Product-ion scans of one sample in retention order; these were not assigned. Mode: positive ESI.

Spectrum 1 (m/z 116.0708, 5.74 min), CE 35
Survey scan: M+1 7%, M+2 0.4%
m/z: 70.0658,116.0709
Height: 100,31

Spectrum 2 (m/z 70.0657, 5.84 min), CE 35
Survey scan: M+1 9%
m/z: 68.0503,70.0658
Height: 2,100

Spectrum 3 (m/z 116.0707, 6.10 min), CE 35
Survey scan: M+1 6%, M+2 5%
m/z: 70.0658,116.0708
Height: 100,31

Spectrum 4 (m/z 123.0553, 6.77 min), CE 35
m/z: 67.0550,69.0837,80.0503,81.0705,95.0864,99.9518,123.0557
Height: 15,8,10,15,9,8,100

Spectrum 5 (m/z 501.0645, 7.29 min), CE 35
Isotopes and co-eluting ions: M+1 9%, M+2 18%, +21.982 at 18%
m/z: 126.0221,167.0488,251.0368
Height: 100,2,3

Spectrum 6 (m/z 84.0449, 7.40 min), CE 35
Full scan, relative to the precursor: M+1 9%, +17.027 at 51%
m/z: 56.0503,84.0449
Height: 6,100

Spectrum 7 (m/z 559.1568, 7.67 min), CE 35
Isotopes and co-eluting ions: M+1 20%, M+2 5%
m/z: 212.0950,234.0771
Height: 100,2

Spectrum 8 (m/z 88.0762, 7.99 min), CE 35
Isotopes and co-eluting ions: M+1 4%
m/z: 59.7797,69.7058,70.0658,72.0815,73.9032,74.1431
Height: 2,2,7,100,2,2

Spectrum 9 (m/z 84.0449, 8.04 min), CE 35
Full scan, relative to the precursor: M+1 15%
m/z: 56.0503,84.0449
Height: 7,100

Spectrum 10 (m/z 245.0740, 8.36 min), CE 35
m/z: 70.0658,72.9085,245.0744
Height: 100,4,44

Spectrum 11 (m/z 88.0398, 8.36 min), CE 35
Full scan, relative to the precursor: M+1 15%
m/z: 54.3523,59.9780,64.3882,72.0814,77.7287
Height: 2,3,3,100,3

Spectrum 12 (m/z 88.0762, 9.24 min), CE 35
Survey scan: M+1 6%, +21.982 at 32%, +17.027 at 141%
m/z: 70.0659,72.0815,80.0958,84.9773
Height: 7,100,3,3

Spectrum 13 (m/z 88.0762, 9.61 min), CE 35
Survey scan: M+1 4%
m/z: 51.3625,70.0659,72.0815,72.2185,78.0849
Height: 2,6,100,3,2

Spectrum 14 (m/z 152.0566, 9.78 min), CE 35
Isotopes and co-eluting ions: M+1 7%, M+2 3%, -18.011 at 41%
m/z: 59.0737,83.0865,89.1194,126.0919
Height: 35,29,25,100

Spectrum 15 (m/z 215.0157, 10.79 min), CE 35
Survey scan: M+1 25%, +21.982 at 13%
m/z: 90.0917,125.0077,215.0160
Height: 15,13,100

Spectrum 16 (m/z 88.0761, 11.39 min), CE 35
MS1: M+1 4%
m/z: 70.0658,88.0762
Height: 24,100

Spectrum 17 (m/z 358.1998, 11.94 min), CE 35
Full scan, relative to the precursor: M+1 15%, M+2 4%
m/z: 212.0951
Height: 100

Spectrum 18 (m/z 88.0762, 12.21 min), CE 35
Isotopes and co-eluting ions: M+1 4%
m/z: 70.0658,88.0762
Height: 23,100

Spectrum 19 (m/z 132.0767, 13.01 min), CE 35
m/z: 51.0310,86.0607,90.0555,132.0765
Height: 23,27,100,55

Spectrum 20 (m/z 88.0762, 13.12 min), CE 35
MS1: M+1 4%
m/z: 70.0658,88.0762
Height: 24,100

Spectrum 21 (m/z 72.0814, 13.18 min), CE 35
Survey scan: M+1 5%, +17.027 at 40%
m/z: 72.0452,72.0814
Height: 1,100

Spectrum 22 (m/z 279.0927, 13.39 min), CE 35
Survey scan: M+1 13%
m/z: 149.0236,212.9274,219.0573,242.0720,279.0933
Height: 19,3,28,5,100

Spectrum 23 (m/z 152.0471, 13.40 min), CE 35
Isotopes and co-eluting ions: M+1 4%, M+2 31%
m/z: 58.0658,59.0737,63.9754,106.9387,152.0472
Height: 17,18,4,6,100

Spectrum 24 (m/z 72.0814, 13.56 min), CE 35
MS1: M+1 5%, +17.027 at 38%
m/z: 72.0450,72.0814
Height: 1,100

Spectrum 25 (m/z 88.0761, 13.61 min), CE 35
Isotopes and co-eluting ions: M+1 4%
m/z: 66.9656,70.0658,88.0762
Height: 1,23,100

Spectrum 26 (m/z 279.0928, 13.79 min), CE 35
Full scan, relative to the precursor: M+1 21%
m/z: 143.1089,149.0236,219.0577,232.0073,279.0932
Height: 4,15,35,3,100

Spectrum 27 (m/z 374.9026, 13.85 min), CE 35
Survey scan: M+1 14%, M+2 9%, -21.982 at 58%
m/z: 58.5856,67.1682,77.4145,81.2915,82.3418,88.2636,91.2373,91.6285,102.1525,115.0187,117.0683,119.6705,163.7755,251.3444,262.4653,302.3822,355.4908
Height: 56,74,62,60,66,67,100,64,60,80,69,66,90,72,74,86,79

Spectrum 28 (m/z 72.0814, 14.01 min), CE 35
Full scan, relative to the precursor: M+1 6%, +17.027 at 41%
m/z: 72.0814
Height: 100

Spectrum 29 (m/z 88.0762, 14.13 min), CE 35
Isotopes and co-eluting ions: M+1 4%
m/z: 65.0456,70.0658,71.0874,88.0762
Height: 1,24,1,100

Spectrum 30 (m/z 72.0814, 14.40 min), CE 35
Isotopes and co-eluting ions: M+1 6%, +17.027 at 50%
m/z: 72.0450,72.0814
Height: 1,100

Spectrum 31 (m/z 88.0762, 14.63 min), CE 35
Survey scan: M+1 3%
m/z: 70.0657,88.0762
Height: 25,100

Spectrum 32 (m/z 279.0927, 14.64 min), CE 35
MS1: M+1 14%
m/z: 101.0923,149.0230,219.0569,254.2890,279.0931
Height: 4,16,30,4,100

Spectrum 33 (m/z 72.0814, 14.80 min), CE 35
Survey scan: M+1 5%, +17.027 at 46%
m/z: 72.0451,72.0814
Height: 1,100

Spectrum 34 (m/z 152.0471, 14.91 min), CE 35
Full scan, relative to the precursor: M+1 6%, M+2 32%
m/z: 58.0659,59.0737,135.8261,152.0472
Height: 14,13,5,100

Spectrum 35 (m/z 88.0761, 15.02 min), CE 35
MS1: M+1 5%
m/z: 66.9096,70.0658,88.0762
Height: 1,26,100

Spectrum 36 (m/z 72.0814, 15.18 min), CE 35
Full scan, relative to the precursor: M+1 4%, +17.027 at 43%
m/z: 72.0814
Height: 100

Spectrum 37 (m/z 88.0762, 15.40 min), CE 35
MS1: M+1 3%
m/z: 70.0658,71.0414,72.9985,88.0762
Height: 24,1,1,100

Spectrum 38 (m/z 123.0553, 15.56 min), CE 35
m/z: 81.0705,123.0556
Height: 16,100

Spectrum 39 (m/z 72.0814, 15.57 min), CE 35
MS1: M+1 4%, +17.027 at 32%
m/z: 72.0450,72.0814
Height: 1,100

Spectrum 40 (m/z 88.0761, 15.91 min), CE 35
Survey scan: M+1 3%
m/z: 58.0118,70.0658,72.0552,88.0762
Height: 1,27,1,100

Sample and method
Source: Mus musculus
Acquired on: Thermo Q Exactive Orbitrap
Genotype: wild type
Method: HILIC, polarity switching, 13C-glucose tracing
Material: placenta
Sample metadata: chromatography: HILIC; SeQuant ZIC-HILIC (150 x 2.1mm,5um)
Dataset: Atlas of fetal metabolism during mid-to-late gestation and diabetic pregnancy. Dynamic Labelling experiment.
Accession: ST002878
